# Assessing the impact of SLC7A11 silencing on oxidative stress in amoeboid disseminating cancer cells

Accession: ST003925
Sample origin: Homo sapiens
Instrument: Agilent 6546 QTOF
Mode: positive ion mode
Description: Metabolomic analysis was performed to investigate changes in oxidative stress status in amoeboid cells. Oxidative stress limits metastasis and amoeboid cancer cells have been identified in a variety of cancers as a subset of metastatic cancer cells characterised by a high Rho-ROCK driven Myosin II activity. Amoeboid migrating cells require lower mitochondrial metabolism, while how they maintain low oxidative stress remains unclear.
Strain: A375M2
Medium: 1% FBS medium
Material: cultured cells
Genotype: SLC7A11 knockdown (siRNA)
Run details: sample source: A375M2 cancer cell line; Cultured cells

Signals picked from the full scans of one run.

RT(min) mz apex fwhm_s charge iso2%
7.78 258.881 9.1e3 35 - -
7.78 102.942 8.0e3 46 - -
7.78 304.885 7.8e3 35 - -
7.78 379.232 5.5e3 10 - -
7.78 508.000 4.3e3 29 - -
7.78 472.791 4.3e3 20 - -
7.78 670.734 4.2e3 34 - -
7.79 183.112 6.5e3 8 - -
7.79 155.081 4.1e3 7 - -
7.81 214.926 1.9e4 36 - -
7.81 325.185 8.4e3 8 1 -
7.81 278.905 8.0e3 17 - -
7.81 255.943 6.4e3 42 - -
7.83 414.847 4.4e3 18 - -
7.83 552.857 4.0e3 31 - -
7.84 455.027 1.8e4 5 1 -
7.84 196.124 1.5e4 6 - -
7.84 198.073 9.4e3 5 - -
7.84 279.065 6.0e3 6 - -
7.84 630.989 5.4e3 5 - -
7.84 309.092 4.3e3 5 - -
7.84 498.990 3.9e3 6 - -
7.86 167.081 1.5e4 5 1 -
7.86 169.133 1.2e4 5 - -
7.86 477.007 8.6e3 6 - -
7.86 266.112 6.7e3 6 - -
7.86 153.101 5.8e3 5 - -
7.86 273.143 5.7e3 8 - -
7.86 325.069 5.7e3 5 - -
7.86 652.971 5.5e3 6 - -
7.86 439.049 4.5e3 4 - -
7.86 696.932 4.4e3 5 - -
7.86 166.046 4.3e3 8 - -
7.86 186.075 4.1e3 4 - -
7.86 674.949 3.9e3 6 - -
7.88 218.054 9.0e3 10 - -
7.89 485.356 1.3e4 5 - -
7.89 376.130 5.5e3 4 - -
7.91 216.122 9.3e3 8 - -
7.91 567.929 4.2e3 31 - -
